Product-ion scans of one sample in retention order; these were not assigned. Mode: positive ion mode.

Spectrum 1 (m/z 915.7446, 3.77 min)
736.5907,"26";557.9422,"5";557.4416,"100";378.2890,"50"

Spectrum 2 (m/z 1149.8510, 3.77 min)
1149.8508,"13";791.5427,"100";755.5698,"13"

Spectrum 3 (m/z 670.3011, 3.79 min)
670.3093,"19";653.2817,"100";597.2185,"29";541.1531,"14"

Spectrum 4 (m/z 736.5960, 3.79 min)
736.5938,"10";557.4423,"62";415.2721,"5";378.3487,"30";378.2896,"91";377.3462,"52";376.3422,"33";361.3215,"60";360.3189,"100";359.3158,"66";343.3115,"35";342.3084,"63";341.3049,"43";323.2269,"6";269.2744,"4";268.2726,"10";267.2681,"11";245.1600,"4"

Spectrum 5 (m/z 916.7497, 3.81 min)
916.7601,"5";737.5986,"34";737.1021,"20";736.5912,"5";558.9536,"4";558.4462,"72";557.9435,"100";557.4431,"43";381.3022,"6";379.2943,"19";378.7921,"48";378.2895,"38"

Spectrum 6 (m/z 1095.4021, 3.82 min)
1095.3900,"4";916.2526,"18";737.0944,"46";736.5950,"27";558.4429,"4";557.9449,"83";557.4424,"100";378.7903,"15";378.2888,"30"

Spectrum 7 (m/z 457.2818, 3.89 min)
457.2805,"100";397.2613,"13";341.2371,"19";323.2251,"92"

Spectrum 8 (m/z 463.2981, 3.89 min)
463.2976,"30";403.2782,"18";381.2959,"100";329.2408,"5";104.9946,"6"

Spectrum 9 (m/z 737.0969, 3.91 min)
557.9451,"100";557.9205,"5";557.4362,"37";397.2964,"8";378.7910,"48";378.3511,"25";378.2918,"60";377.3481,"11";376.3461,"10";361.3273,"10";361.3020,"12";360.3165,"64";359.3146,"30";343.3253,"5";343.3065,"21";342.3109,"43";341.3020,"18";323.2300,"9";267.2637,"9";217.0136,"13"

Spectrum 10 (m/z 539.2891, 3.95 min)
539.2880,"36";479.2650,"100";405.2285,"20";213.0048,"6";59.0637,"5"

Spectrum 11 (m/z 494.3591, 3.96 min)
494.3563,"100";477.2991,"3";476.3529,"6";476.3345,"4";435.2892,"1";434.2953,"10";375.2902,"2";374.2662,"2";340.3552,"13";324.2191,"1";322.3478,"26";195.0337,"2";155.0050,"2";97.0996,"1"

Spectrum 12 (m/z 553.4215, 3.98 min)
553.4161,"100";359.3693,"7";323.2292,"4";217.0154,"4";195.0349,"75";116.9668,"7";59.0632,"16"

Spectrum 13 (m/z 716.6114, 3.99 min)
716.6014,"9";699.2224,"5";381.2957,"30";358.3065,"100"

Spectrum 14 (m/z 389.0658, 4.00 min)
389.0670,"6";371.0567,"18";195.0366,"100";134.9792,"4";116.9690,"27"

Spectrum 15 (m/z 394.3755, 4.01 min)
394.3783,"40";377.3308,"11";293.0005,"4";232.9853,"7";195.1276,"9";59.0632,"100"

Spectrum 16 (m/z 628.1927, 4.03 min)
628.1907,"61";611.1656,"5";593.1564,"9";445.1192,"30";429.0924,"14";371.1010,"100";355.0704,"86";341.0187,"20";297.0821,"7";281.0517,"22";266.9995,"17";223.0640,"23";207.0317,"4"

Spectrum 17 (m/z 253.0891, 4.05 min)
253.0904,"11";195.0364,"100";134.9790,"5";116.9685,"56";59.0630,"36"

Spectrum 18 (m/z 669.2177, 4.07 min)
669.2201,"100";616.1852,"2";195.0386,"3";59.0631,"21"

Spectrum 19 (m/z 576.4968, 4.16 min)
576.4922,"80";559.4692,"100";541.4588,"16";541.4299,"5";523.4420,"6";496.4073,"5";447.3411,"5";321.2785,"5";279.2328,"76";217.0169,"4";123.1174,"6"

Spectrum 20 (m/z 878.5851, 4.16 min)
861.5198,"12";805.4861,"90";798.6581,"15";787.4665,"32";749.4553,"8";749.4216,"81";731.4400,"7";731.4077,"57";693.3921,"8";693.3593,"100";675.3498,"57";637.3058,"30";619.3030,"23";619.2741,"13";583.3567,"13";581.2378,"73";563.2303,"16";563.2006,"16";527.3022,"59";471.2359,"68";420.6840,"8";415.1861,"17";415.1633,"43";365.2032,"10";260.1727,"6"

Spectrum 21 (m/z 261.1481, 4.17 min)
243.1737,"5";201.0811,"7";201.0567,"5";201.0397,"7";200.9796,"7";182.1183,"7";177.0056,"5";160.0068,"16";159.0328,"15";158.9982,"20";141.0047,"13";140.9623,"4";140.0041,"18";139.9995,"6";116.9877,"11";102.9675,"5";99.9800,"17";98.9752,"100";85.0658,"6"

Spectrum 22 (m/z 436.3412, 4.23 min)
436.3364,"100";419.3815,"7";401.3466,"10";391.2878,"92";294.2014,"20";279.1546,"20";278.2112,"14";276.1951,"8";261.1447,"5";249.2102,"13";167.0354,"17";149.0233,"90";113.1338,"5"

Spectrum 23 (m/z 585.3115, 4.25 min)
585.3085,"22";195.0351,"100";116.9693,"7"

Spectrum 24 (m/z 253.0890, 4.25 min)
253.0883,"10";195.0362,"100";134.9792,"6";116.9684,"73";59.0630,"39"

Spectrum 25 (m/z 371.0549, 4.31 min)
371.0494,"100";353.0402,"4";329.0149,"12";311.0081,"13";268.9625,"5";268.9498,"9";268.2676,"12";266.9998,"3";259.1838,"24";252.9628,"7";232.9925,"11";195.0357,"83";184.8534,"8";148.8868,"8";147.0609,"11";134.9798,"8";129.0520,"16";116.9673,"44";111.0452,"12";101.0629,"7";59.0628,"54"

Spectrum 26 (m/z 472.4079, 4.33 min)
472.4101,"61";455.2676,"13";437.3566,"9";413.2743,"27";413.2563,"17";412.2764,"20";352.2613,"100";351.2590,"33";338.2449,"15";278.2135,"10";59.0731,"8";59.0632,"31"

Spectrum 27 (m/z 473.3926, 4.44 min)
473.3963,"100";279.0911,"8";237.0907,"6";237.0792,"5";195.0380,"14";116.9652,"5";59.0630,"87"

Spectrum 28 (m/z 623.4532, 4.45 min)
623.4592,"100";563.3110,"2";561.2094,"6";545.2855,"4";528.2405,"2";377.2582,"3";59.0619,"16"

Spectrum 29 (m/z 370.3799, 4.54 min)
370.3753,"53";353.3393,"17";335.2953,"6";335.1997,"5";325.3304,"9";312.3282,"12";59.0625,"100"

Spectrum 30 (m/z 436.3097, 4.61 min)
436.3077,"100";419.3158,"3";418.3360,"4";394.2990,"12";392.2718,"2";376.2882,"55";374.2753,"7"

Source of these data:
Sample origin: Homo sapiens
Material: fasted plasma
Method: positive mode QTOF
Clinical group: healthy control
Title: Metabolomics Workbench ST000664 - GNPS - Nutritional Psychiatric Illness Studies
Keywords: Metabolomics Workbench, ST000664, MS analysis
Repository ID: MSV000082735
